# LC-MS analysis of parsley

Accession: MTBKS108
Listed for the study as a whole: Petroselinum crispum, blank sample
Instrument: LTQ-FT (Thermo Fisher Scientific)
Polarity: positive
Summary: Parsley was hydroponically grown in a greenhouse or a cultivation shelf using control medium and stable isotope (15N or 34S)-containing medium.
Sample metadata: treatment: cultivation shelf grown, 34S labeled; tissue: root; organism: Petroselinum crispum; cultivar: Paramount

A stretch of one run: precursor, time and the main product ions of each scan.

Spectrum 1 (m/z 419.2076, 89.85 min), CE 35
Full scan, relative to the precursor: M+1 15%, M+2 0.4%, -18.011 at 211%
Product m/z | RA
----- | -----
122.902 | 49
169.030 | 292
184.897 | 57
191.152 | 49
212.792 | 203
231.030 | 699
232.177 | 29
234.284 | 45
299.216 | 30
323.402 | 33
339.281 | 27
359.312 | 110
363.389 | 130
369.212 | 57
372.738 | 39
375.233 | 36
377.289 | 42
401.152 | 1000

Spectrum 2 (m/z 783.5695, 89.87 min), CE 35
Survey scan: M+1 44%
Product m/z | RA
----- | -----
223.219 | 199
407.178 | 200
441.434 | 171
501.546 | 227
523.464 | 285
552.399 | 185
579.263 | 384
591.317 | 188
611.698 | 200
636.921 | 271
682.615 | 228
703.437 | 185
709.289 | 213
736.522 | 242
739.694 | 242
750.667 | 200
764.584 | 1000
765.514 | 739

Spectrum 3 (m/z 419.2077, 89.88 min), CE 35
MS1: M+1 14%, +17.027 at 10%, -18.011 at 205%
Product m/z | RA
----- | -----
151.056 | 41
168.851 | 353
185.009 | 39
189.070 | 36
212.882 | 265
231.003 | 1000
255.301 | 38
265.172 | 36
315.233 | 46
327.240 | 35
335.234 | 52
341.412 | 34
359.187 | 92
361.429 | 46
363.241 | 180
374.282 | 64
391.262 | 64
401.285 | 923

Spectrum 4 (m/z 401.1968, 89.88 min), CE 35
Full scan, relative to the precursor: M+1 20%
Product m/z | RA
----- | -----
123.001 | 302
123.924 | 68
151.035 | 103
152.968 | 51
156.993 | 63
168.950 | 1000
170.039 | 196
175.096 | 53
185.036 | 133
213.006 | 96
215.128 | 81
283.279 | 58
313.242 | 101
314.296 | 107
339.113 | 58
340.185 | 84
383.231 | 135
384.225 | 119

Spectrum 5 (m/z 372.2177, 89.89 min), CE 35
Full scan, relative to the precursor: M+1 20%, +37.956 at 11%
Product m/z | RA
----- | -----
113.974 | 32
141.940 | 155
143.029 | 58
183.959 | 1000
184.994 | 447
355.331 | 52

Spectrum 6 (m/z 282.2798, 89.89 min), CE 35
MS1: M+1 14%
Product m/z | RA
----- | -----
94.941 | 36
109.071 | 46
110.987 | 37
114.105 | 37
125.071 | 38
135.095 | 66
149.067 | 84
151.089 | 46
156.124 | 37
163.061 | 82
177.145 | 70
184.100 | 48
191.105 | 47
198.176 | 54
212.235 | 43
247.252 | 973
264.168 | 63
265.227 | 1000

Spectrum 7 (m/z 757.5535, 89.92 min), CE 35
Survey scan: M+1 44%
Product m/z | RA
----- | -----
425.442 | 126
479.362 | 103
497.538 | 1000
500.544 | 103
501.351 | 429
518.544 | 91
519.438 | 217
529.251 | 96
573.531 | 126
626.632 | 149
633.437 | 92
697.611 | 173
712.792 | 177
713.539 | 97
720.330 | 152
738.491 | 303
739.662 | 337
743.003 | 128

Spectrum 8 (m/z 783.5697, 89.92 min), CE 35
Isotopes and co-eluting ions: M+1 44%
Product m/z | RA
----- | -----
308.357 | 151
354.990 | 190
428.820 | 222
470.404 | 199
484.299 | 209
500.708 | 185
505.313 | 186
519.417 | 142
531.325 | 377
541.349 | 139
548.370 | 162
579.358 | 162
628.286 | 139
695.445 | 291
722.413 | 127
738.713 | 173
764.793 | 1000
765.628 | 755

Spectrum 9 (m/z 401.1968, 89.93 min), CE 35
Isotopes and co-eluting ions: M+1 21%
Product m/z | RA
----- | -----
122.929 | 279
124.020 | 54
151.000 | 103
155.072 | 56
156.934 | 54
168.953 | 1000
170.026 | 186
175.035 | 79
185.000 | 143
213.027 | 73
215.040 | 80
283.211 | 63
313.272 | 168
314.298 | 73
331.214 | 65
339.303 | 66
383.216 | 158
384.214 | 103

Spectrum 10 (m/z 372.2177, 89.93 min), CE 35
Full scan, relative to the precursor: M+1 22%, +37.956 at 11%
Product m/z | RA
----- | -----
113.903 | 33
142.014 | 130
143.006 | 45
183.988 | 1000
184.993 | 399
355.385 | 30

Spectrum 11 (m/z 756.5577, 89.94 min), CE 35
Product m/z | RA
----- | -----
349.193 | 358
399.487 | 212
491.569 | 195
507.340 | 257
543.710 | 343
545.717 | 301
568.535 | 239
575.060 | 620
582.352 | 240
613.473 | 285
620.672 | 275
644.658 | 523
668.981 | 195
672.307 | 285
696.685 | 541
714.009 | 405
737.302 | 672
738.302 | 1000

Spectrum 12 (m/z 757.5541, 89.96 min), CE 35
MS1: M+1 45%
Product m/z | RA
----- | -----
254.949 | 101
301.281 | 74
420.505 | 75
479.429 | 407
488.811 | 74
497.443 | 803
501.410 | 1000
505.832 | 74
542.048 | 108
583.679 | 102
585.551 | 122
667.545 | 81
673.453 | 108
697.697 | 162
722.285 | 74
738.453 | 203
739.430 | 129
740.547 | 76

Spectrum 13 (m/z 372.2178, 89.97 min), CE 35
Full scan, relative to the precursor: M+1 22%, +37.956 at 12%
Product m/z | RA
----- | -----
113.983 | 24
141.991 | 146
142.978 | 46
183.976 | 1000
185.029 | 479
354.341 | 23
355.390 | 47

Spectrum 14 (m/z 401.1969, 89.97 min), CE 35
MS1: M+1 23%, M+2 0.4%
Product m/z | RA
----- | -----
122.971 | 317
150.989 | 147
156.993 | 67
167.110 | 52
168.939 | 1000
170.016 | 199
175.058 | 67
184.969 | 188
211.197 | 57
212.989 | 109
215.144 | 70
313.189 | 180
314.281 | 55
317.226 | 78
339.276 | 82
340.249 | 49
383.189 | 154
384.239 | 98

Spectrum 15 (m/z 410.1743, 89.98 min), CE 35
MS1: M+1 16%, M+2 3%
Product m/z | RA
----- | -----
205.042 | 79
223.020 | 167
227.077 | 96
241.994 | 123
257.947 | 105
281.228 | 114
332.209 | 96
337.242 | 114
340.836 | 88
361.188 | 88
367.125 | 88
368.216 | 96
374.199 | 123
378.422 | 405
385.708 | 123
389.158 | 97
392.319 | 1000
401.072 | 141

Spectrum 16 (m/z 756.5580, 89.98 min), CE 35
Product m/z | RA
----- | -----
403.356 | 266
464.868 | 193
471.362 | 327
499.270 | 194
528.309 | 181
547.270 | 230
584.570 | 267
604.383 | 301
613.620 | 157
621.049 | 168
643.357 | 267
656.586 | 255
658.669 | 157
685.284 | 240
699.463 | 217
720.913 | 267
737.576 | 230
738.436 | 1000

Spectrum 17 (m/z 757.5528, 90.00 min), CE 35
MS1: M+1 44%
Product m/z | RA
----- | -----
462.940 | 118
474.189 | 165
475.436 | 172
479.531 | 410
497.402 | 667
501.507 | 1000
514.583 | 142
519.283 | 126
537.462 | 126
573.841 | 213
609.568 | 243
721.478 | 408
724.960 | 292
732.889 | 137
738.353 | 313
739.338 | 886
739.972 | 252
742.632 | 150

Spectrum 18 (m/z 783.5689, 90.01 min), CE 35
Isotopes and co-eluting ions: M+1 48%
Product m/z | RA
----- | -----
314.320 | 389
342.195 | 418
486.200 | 500
499.576 | 454
503.520 | 945
519.286 | 943
542.218 | 390
579.371 | 583
637.782 | 417
655.397 | 362
669.791 | 389
710.144 | 502
717.093 | 782
727.865 | 390
749.716 | 446
752.290 | 557
765.307 | 473
766.582 | 1000

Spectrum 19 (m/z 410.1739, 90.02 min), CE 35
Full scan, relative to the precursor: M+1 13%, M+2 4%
Product m/z | RA
----- | -----
135.961 | 76
139.001 | 66
194.870 | 71
215.190 | 61
277.317 | 128
307.076 | 66
332.060 | 154
339.733 | 158
344.325 | 77
351.303 | 170
376.318 | 83
377.444 | 143
379.198 | 200
391.358 | 807
392.287 | 1000
393.230 | 102
400.147 | 97
401.155 | 312

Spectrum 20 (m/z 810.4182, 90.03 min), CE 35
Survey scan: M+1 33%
Product m/z | RA
----- | -----
310.255 | 36
483.575 | 40
500.706 | 56
519.507 | 31
558.551 | 44
612.562 | 112
630.575 | 36
645.520 | 68
662.587 | 44
663.315 | 148
671.567 | 32
680.493 | 31
681.414 | 58
689.514 | 53
717.567 | 120
735.560 | 50
791.756 | 201
792.471 | 1000

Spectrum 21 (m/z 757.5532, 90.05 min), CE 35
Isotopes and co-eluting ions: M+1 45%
Product m/z | RA
----- | -----
281.126 | 441
341.149 | 172
479.326 | 194
497.417 | 1000
501.491 | 776
503.062 | 542
563.600 | 105
596.527 | 97
617.801 | 105
623.432 | 143
624.618 | 105
627.603 | 150
655.263 | 112
689.477 | 97
706.315 | 97
739.611 | 284
740.258 | 142
740.975 | 97

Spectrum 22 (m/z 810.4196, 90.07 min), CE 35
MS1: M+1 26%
Product m/z | RA
----- | -----
466.458 | 30
477.264 | 27
517.277 | 41
542.461 | 53
558.526 | 59
612.598 | 58
645.544 | 102
648.657 | 35
662.740 | 58
663.449 | 159
681.303 | 61
707.391 | 25
717.403 | 145
735.386 | 73
763.439 | 28
774.534 | 26
791.825 | 303
792.516 | 1000

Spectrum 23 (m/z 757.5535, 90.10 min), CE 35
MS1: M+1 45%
Product m/z | RA
----- | -----
281.035 | 599
298.980 | 161
417.468 | 119
429.189 | 237
479.485 | 223
497.551 | 514
498.755 | 142
501.362 | 1000
502.384 | 536
558.553 | 182
559.488 | 155
573.448 | 202
607.559 | 175
695.148 | 148
697.469 | 100
718.929 | 112
739.332 | 285
748.179 | 271

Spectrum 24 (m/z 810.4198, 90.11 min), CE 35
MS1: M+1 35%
Product m/z | RA
----- | -----
483.335 | 69
500.522 | 79
501.453 | 68
566.071 | 37
612.563 | 121
630.554 | 76
644.949 | 46
645.627 | 123
663.469 | 223
689.591 | 36
717.490 | 103
735.465 | 66
746.349 | 29
748.590 | 31
774.563 | 80
780.034 | 32
791.790 | 181
792.407 | 1000

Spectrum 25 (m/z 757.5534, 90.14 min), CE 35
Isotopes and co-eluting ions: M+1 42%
Product m/z | RA
----- | -----
281.164 | 745
358.890 | 121
479.522 | 405
480.840 | 100
497.429 | 893
498.589 | 107
501.424 | 1000
502.939 | 320
519.552 | 209
569.722 | 100
573.254 | 192
607.869 | 135
611.487 | 114
647.355 | 192
653.025 | 135
722.075 | 292
739.777 | 150
740.682 | 405

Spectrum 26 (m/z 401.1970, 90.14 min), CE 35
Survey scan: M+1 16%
Product m/z | RA
----- | -----
122.936 | 295
150.993 | 118
156.985 | 58
167.083 | 50
168.987 | 1000
175.021 | 81
184.860 | 207
212.979 | 117
215.140 | 109
255.198 | 53
271.187 | 45
303.231 | 56
313.210 | 128
317.211 | 67
331.240 | 72
339.220 | 98
382.247 | 80
383.288 | 220

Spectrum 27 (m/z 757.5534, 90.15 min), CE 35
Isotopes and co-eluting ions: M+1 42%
Product m/z | RA
----- | -----
280.943 | 587
395.485 | 351
430.024 | 446
481.570 | 245
497.456 | 492
502.317 | 1000
503.428 | 556
504.296 | 397
511.410 | 255
517.003 | 510
554.799 | 255
573.667 | 239
633.553 | 271
723.299 | 239
737.182 | 271
740.362 | 415
741.209 | 334
742.295 | 524

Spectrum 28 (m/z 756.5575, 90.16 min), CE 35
Product m/z | RA
----- | -----
359.329 | 257
508.174 | 168
513.282 | 297
554.364 | 159
564.313 | 171
593.054 | 238
610.045 | 198
614.285 | 345
626.788 | 168
686.338 | 198
695.582 | 414
715.371 | 217
720.324 | 228
724.910 | 316
737.705 | 1000
738.671 | 369
745.152 | 188
747.217 | 227

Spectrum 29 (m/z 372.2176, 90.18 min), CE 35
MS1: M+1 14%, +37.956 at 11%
Product m/z | RA
----- | -----
141.992 | 120
183.975 | 1000
354.375 | 21

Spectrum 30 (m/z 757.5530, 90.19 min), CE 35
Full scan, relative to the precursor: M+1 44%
Product m/z | RA
----- | -----
269.272 | 149
281.119 | 326
421.326 | 149
429.050 | 150
430.055 | 208
479.429 | 260
497.527 | 218
498.538 | 347
501.601 | 476
502.241 | 129
503.116 | 507
661.558 | 228
669.646 | 159
714.260 | 258
717.573 | 160
740.852 | 1000
741.552 | 371
742.537 | 159

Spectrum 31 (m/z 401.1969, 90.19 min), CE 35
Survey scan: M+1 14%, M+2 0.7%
Product m/z | RA
----- | -----
123.002 | 466
141.013 | 66
151.043 | 161
157.019 | 73
169.000 | 1000
175.129 | 83
184.940 | 125
197.044 | 67
211.084 | 72
213.099 | 131
215.032 | 141
229.200 | 77
283.198 | 120
313.370 | 208
331.226 | 68
339.318 | 143
382.453 | 96
383.357 | 276

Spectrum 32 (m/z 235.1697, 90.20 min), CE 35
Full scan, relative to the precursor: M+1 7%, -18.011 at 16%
Product m/z | RA
----- | -----
107.022 | 42
119.016 | 89
121.028 | 286
125.034 | 91
133.055 | 83
137.011 | 97
141.064 | 94
147.039 | 54
151.073 | 75
161.072 | 48
165.012 | 69
175.120 | 385
179.093 | 262
189.169 | 760
193.100 | 64
199.148 | 55
207.112 | 66
217.106 | 1000

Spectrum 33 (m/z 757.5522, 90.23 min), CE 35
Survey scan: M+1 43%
Product m/z | RA
----- | -----
282.160 | 423
497.310 | 759
500.924 | 247
502.538 | 848
504.129 | 320
520.471 | 282
556.743 | 302
612.177 | 229
617.140 | 264
661.652 | 300
671.873 | 474
687.440 | 317
691.665 | 317
716.543 | 264
727.587 | 229
735.758 | 318
739.857 | 282
741.430 | 1000

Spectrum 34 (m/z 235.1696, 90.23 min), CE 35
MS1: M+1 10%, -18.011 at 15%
Product m/z | RA
----- | -----
119.011 | 89
120.980 | 289
124.980 | 110
133.061 | 97
137.025 | 75
140.942 | 98
147.001 | 72
151.024 | 66
161.121 | 50
165.044 | 64
175.138 | 430
177.120 | 83
179.029 | 314
189.085 | 899
193.131 | 64
199.073 | 78
207.150 | 78
217.076 | 1000

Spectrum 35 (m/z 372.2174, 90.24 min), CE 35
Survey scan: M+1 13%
Product m/z | RA
----- | -----
113.872 | 24
141.975 | 110
184.048 | 1000
354.295 | 44

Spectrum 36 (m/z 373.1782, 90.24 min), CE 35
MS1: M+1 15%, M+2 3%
Product m/z | RA
----- | -----
141.953 | 155
142.957 | 23
184.013 | 1000
184.975 | 164
326.038 | 32
354.267 | 72
355.380 | 78

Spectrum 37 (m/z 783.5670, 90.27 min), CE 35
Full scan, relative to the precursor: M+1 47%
Product m/z | RA
----- | -----
501.381 | 265
503.534 | 619
505.723 | 428
519.503 | 371
521.484 | 236
522.608 | 251
537.518 | 427
569.699 | 238
578.451 | 400
588.108 | 399
610.774 | 251
671.384 | 266
680.190 | 266
742.112 | 326
746.639 | 310
747.307 | 296
764.534 | 355
765.343 | 1000

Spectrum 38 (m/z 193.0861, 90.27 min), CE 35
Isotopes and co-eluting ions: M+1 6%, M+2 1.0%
Product m/z | RA
----- | -----
106.935 | 57
135.015 | 274
163.003 | 560
164.955 | 1000

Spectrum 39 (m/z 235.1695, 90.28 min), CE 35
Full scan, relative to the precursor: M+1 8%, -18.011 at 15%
Product m/z | RA
----- | -----
119.012 | 84
121.042 | 299
124.890 | 96
133.075 | 84
137.011 | 112
141.054 | 96
147.021 | 61
151.047 | 62
161.081 | 50
165.070 | 60
175.118 | 452
177.107 | 46
179.106 | 260
189.096 | 837
193.184 | 50
199.193 | 69
207.185 | 79
217.167 | 1000

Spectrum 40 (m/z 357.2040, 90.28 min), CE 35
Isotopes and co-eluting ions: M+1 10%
Product m/z | RA
----- | -----
257.094 | 1000
315.187 | 33
329.195 | 33
338.344 | 54
339.401 | 106

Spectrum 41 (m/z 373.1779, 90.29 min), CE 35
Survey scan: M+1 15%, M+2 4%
Product m/z | RA
----- | -----
141.973 | 121
184.029 | 1000
185.103 | 94
326.237 | 32
341.321 | 27
354.250 | 63
355.333 | 108

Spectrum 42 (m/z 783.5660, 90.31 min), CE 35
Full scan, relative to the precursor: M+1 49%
Product m/z | RA
----- | -----
410.309 | 251
483.414 | 271
494.358 | 387
503.487 | 1000
505.485 | 366
527.289 | 270
616.441 | 233
620.052 | 404
650.126 | 250
664.288 | 250
665.406 | 232
682.572 | 251
716.657 | 542
722.320 | 217
764.480 | 522
765.289 | 807
766.360 | 561
774.068 | 350

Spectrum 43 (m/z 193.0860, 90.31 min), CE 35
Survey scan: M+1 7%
Product m/z | RA
----- | -----
107.008 | 58
135.020 | 271
162.995 | 563
164.967 | 1000

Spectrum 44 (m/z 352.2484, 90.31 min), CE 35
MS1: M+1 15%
Product m/z | RA
----- | -----
109.993 | 92
137.986 | 114
185.930 | 77
223.200 | 99
226.252 | 114
240.838 | 76
274.333 | 176
276.179 | 182
282.977 | 191
311.190 | 886
316.333 | 92
321.875 | 92
324.373 | 172
329.007 | 334
333.088 | 312
334.340 | 1000
335.262 | 251
343.726 | 129

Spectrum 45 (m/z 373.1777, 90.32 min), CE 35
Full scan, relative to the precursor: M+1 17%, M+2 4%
Product m/z | RA
----- | -----
141.902 | 101
184.061 | 1000
184.982 | 117
273.143 | 89
279.154 | 26
296.150 | 22
326.123 | 69
341.135 | 27
354.404 | 206
355.372 | 188
356.235 | 25

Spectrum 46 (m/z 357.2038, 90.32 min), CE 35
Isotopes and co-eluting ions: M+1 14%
Product m/z | RA
----- | -----
257.091 | 1000
273.240 | 22
315.198 | 38
329.311 | 23
338.335 | 52
339.347 | 70

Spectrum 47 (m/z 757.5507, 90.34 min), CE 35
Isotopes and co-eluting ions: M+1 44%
Product m/z | RA
----- | -----
407.370 | 146
422.404 | 121
426.347 | 79
476.307 | 85
479.484 | 453
497.342 | 273
501.525 | 1000
519.559 | 181
540.490 | 115
562.216 | 79
573.624 | 115
578.508 | 103
614.672 | 291
615.468 | 103
627.643 | 110
721.064 | 152
738.429 | 327
739.057 | 156

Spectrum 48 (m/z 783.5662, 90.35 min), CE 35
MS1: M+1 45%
Product m/z | RA
----- | -----
405.233 | 259
491.351 | 350
501.483 | 368
503.584 | 592
505.582 | 788
549.923 | 532
557.453 | 258
579.325 | 264
615.578 | 506
637.417 | 304
646.909 | 397
660.613 | 275
684.822 | 264
725.049 | 473
732.598 | 259
751.676 | 294
764.810 | 1000
765.663 | 908

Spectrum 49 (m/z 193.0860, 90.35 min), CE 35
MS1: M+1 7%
Product m/z | RA
----- | -----
106.940 | 57
135.088 | 289
163.008 | 580
164.938 | 1000

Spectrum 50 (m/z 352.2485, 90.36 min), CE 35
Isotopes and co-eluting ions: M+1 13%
Product m/z | RA
----- | -----
123.108 | 34
126.985 | 52
212.199 | 59
249.140 | 38
251.855 | 68
264.182 | 34
267.946 | 47
277.176 | 39
283.138 | 64
287.232 | 59
306.024 | 38
308.128 | 123
309.362 | 114
311.258 | 1000
320.157 | 72
333.414 | 68
334.346 | 505
335.221 | 89

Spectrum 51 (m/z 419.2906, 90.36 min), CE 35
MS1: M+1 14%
Product m/z | RA
----- | -----
119.031 | 63
217.057 | 75
231.048 | 94
235.022 | 1000
315.316 | 97
316.274 | 94
319.317 | 249
321.023 | 66
359.322 | 79
361.411 | 113
363.223 | 363
373.340 | 119
375.164 | 66
377.306 | 103
378.400 | 72
383.273 | 72
390.196 | 175
401.369 | 882

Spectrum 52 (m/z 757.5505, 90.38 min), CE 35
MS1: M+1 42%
Product m/z | RA
----- | -----
377.447 | 106
387.891 | 106
438.453 | 93
479.387 | 824
497.410 | 1000
501.444 | 791
519.348 | 139
561.255 | 93
573.894 | 126
614.693 | 139
710.404 | 101
711.371 | 146
723.171 | 106
734.340 | 114
735.691 | 119
738.497 | 757
739.485 | 264
741.105 | 106

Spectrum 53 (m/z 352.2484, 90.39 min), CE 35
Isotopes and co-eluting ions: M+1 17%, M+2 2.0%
Product m/z | RA
----- | -----
156.176 | 76
199.015 | 75
222.093 | 75
237.190 | 62
267.108 | 62
275.308 | 109
276.100 | 157
276.741 | 75
280.337 | 109
293.292 | 305
294.218 | 170
307.168 | 68
308.380 | 115
311.276 | 1000
329.086 | 68
331.947 | 82
334.320 | 717
335.338 | 340

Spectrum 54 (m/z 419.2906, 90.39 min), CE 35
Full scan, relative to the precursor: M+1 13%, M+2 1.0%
Product m/z | RA
----- | -----
188.997 | 183
207.225 | 164
217.033 | 126
234.983 | 740
274.914 | 155
318.366 | 85
319.283 | 186
335.362 | 117
345.258 | 84
358.978 | 142
361.440 | 133
363.171 | 528
369.429 | 123
383.446 | 136
391.326 | 133
400.106 | 104
401.350 | 1000
403.430 | 104

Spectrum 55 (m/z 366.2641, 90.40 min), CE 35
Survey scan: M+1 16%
Product m/z | RA
----- | -----
124.016 | 36
175.145 | 42
207.089 | 219
217.206 | 210
235.073 | 912
248.033 | 126
266.062 | 1000
284.154 | 40
302.276 | 42
324.324 | 93
325.182 | 49
325.790 | 62
331.213 | 55
334.265 | 141
338.245 | 108
347.404 | 186
348.309 | 443
349.289 | 75

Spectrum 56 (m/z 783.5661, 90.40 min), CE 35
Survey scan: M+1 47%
Product m/z | RA
----- | -----
357.194 | 226
504.669 | 325
523.397 | 324
539.713 | 183
555.532 | 240
567.252 | 211
623.064 | 229
639.147 | 170
655.239 | 243
656.602 | 324
682.396 | 226
722.823 | 271
725.546 | 240
741.077 | 439
747.868 | 170
757.534 | 353
767.304 | 1000
768.528 | 183

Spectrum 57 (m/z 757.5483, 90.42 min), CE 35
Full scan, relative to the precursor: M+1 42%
Product m/z | RA
----- | -----
351.144 | 109
479.506 | 438
497.518 | 749
501.534 | 1000
520.610 | 97
541.451 | 103
573.737 | 409
585.062 | 131
589.121 | 97
614.382 | 178
624.330 | 97
659.598 | 251
708.217 | 143
720.335 | 258
724.617 | 212
739.282 | 247
739.967 | 123
747.566 | 97

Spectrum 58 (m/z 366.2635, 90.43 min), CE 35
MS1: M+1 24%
Product m/z | RA
----- | -----
189.071 | 166
204.841 | 38
207.052 | 242
213.996 | 45
217.090 | 189
235.080 | 945
266.101 | 1000
279.080 | 69
283.895 | 47
321.851 | 107
325.181 | 61
334.311 | 56
338.109 | 85
346.170 | 33
347.416 | 192
348.307 | 337
349.258 | 45
356.754 | 36

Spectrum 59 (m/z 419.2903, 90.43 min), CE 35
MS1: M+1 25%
Product m/z | RA
----- | -----
207.141 | 95
217.062 | 183
234.959 | 609
255.016 | 86
257.129 | 57
275.183 | 72
318.917 | 330
333.290 | 138
336.364 | 92
354.679 | 66
363.189 | 315
373.415 | 86
383.270 | 66
384.395 | 161
387.341 | 55
391.391 | 212
401.350 | 1000
403.311 | 56

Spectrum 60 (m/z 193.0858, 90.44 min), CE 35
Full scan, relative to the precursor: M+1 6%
Product m/z | RA
----- | -----
107.031 | 59
135.033 | 300
148.048 | 21
163.008 | 573
164.925 | 1000
166.048 | 66

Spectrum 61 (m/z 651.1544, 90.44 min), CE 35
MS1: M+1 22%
Product m/z | RA
----- | -----
271.059 | 1000
403.197 | 23
433.086 | 40
519.152 | 671
565.107 | 75
633.549 | 49

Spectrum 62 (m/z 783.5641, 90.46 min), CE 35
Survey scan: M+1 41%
Product m/z | RA
----- | -----
375.717 | 229
484.670 | 229
501.439 | 548
503.559 | 1000
521.414 | 805
531.294 | 244
553.163 | 217
607.214 | 304
624.377 | 184
643.293 | 214
655.904 | 274
694.299 | 185
711.609 | 259
725.806 | 216
738.158 | 244
747.364 | 259
761.327 | 229
766.671 | 365

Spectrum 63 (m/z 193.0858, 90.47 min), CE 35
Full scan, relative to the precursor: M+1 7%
Product m/z | RA
----- | -----
107.015 | 61
135.059 | 289
148.055 | 22
163.041 | 579
164.963 | 1000

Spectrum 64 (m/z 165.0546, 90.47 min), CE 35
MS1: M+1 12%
Product m/z | RA
----- | -----
68.899 | 24
76.951 | 119
80.871 | 75
90.890 | 52
93.875 | 33
104.942 | 42
106.923 | 1000
107.915 | 68
109.000 | 95
121.864 | 145
122.948 | 32
128.990 | 30
133.000 | 62
134.883 | 681
136.079 | 108
136.946 | 631
146.981 | 113
149.985 | 80

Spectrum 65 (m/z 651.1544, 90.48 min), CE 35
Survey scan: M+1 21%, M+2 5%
Product m/z | RA
----- | -----
271.059 | 1000
403.214 | 26
433.075 | 61
475.139 | 42
501.283 | 22
519.219 | 587
565.271 | 36
632.368 | 55
633.352 | 70

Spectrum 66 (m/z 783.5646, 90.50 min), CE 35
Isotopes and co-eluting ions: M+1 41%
Product m/z | RA
----- | -----
369.223 | 287
485.296 | 328
501.387 | 961
503.216 | 776
523.450 | 327
565.615 | 328
579.404 | 697
619.484 | 267
637.286 | 349
649.990 | 442
654.957 | 287
656.273 | 391
671.502 | 451
702.109 | 391
738.789 | 328
748.638 | 287
766.921 | 1000
767.819 | 515

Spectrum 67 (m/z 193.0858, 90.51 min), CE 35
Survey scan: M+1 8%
Product m/z | RA
----- | -----
107.050 | 58
135.126 | 301
148.102 | 22
163.067 | 588
164.930 | 1000

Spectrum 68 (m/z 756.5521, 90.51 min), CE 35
Product m/z | RA
----- | -----
347.209 | 102
403.933 | 103
430.431 | 96
594.594 | 116
613.545 | 468
614.731 | 102
625.461 | 231
644.777 | 116
656.423 | 285
657.753 | 96
666.621 | 102
712.265 | 279
714.225 | 138
723.379 | 102
728.354 | 95
737.541 | 975
738.479 | 1000
739.403 | 183

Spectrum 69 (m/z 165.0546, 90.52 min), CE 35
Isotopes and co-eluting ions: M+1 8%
Product m/z | RA
----- | -----
66.931 | 50
76.910 | 103
80.946 | 95
90.959 | 42
104.853 | 46
106.864 | 1000
108.008 | 86
108.961 | 103
118.985 | 21
121.933 | 123
122.925 | 34
132.918 | 73
134.997 | 731
135.948 | 136
136.924 | 540
146.988 | 84
149.975 | 65

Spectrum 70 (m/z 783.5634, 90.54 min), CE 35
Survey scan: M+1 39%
Product m/z | RA
----- | -----
478.336 | 289
479.307 | 231
501.555 | 347
503.203 | 1000
519.569 | 270
521.332 | 404
532.576 | 480
561.404 | 461
579.386 | 768
599.408 | 404
655.349 | 251
666.820 | 258
676.677 | 347
724.810 | 231
747.642 | 232
765.616 | 368
766.672 | 768
774.749 | 237

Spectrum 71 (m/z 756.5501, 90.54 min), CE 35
Product m/z | RA
----- | -----
294.339 | 194
356.334 | 203
373.740 | 290
569.456 | 213
605.498 | 174
606.182 | 145
609.394 | 203
613.470 | 596
627.712 | 241
645.232 | 184
647.185 | 194
668.735 | 156
695.894 | 184
697.852 | 271
702.528 | 369
710.748 | 262
737.592 | 1000
738.553 | 500

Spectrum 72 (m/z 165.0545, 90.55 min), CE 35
Product m/z | RA
----- | -----
66.944 | 53
76.915 | 109
80.963 | 65
90.899 | 33
94.038 | 24
104.991 | 42
106.936 | 1000
107.968 | 89
108.986 | 91
122.009 | 119
122.960 | 24
132.999 | 57
134.926 | 725
135.987 | 146
136.928 | 540
147.023 | 97
149.980 | 69

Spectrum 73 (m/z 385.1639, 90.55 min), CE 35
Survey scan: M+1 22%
Product m/z | RA
----- | -----
165.050 | 56
176.073 | 27
191.078 | 46
193.046 | 441
203.194 | 69
233.077 | 1000
323.228 | 32
327.155 | 76
355.185 | 94
356.304 | 105
366.360 | 23
367.273 | 42

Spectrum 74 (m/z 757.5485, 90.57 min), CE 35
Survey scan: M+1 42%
Product m/z | RA
----- | -----
479.491 | 1000
497.542 | 638
501.380 | 902
503.111 | 97
519.430 | 179
551.707 | 97
562.524 | 90
584.589 | 90
592.228 | 93
606.680 | 105
628.113 | 105
671.478 | 164
683.847 | 119
711.493 | 127
712.638 | 134
739.539 | 630
740.662 | 136
741.457 | 97
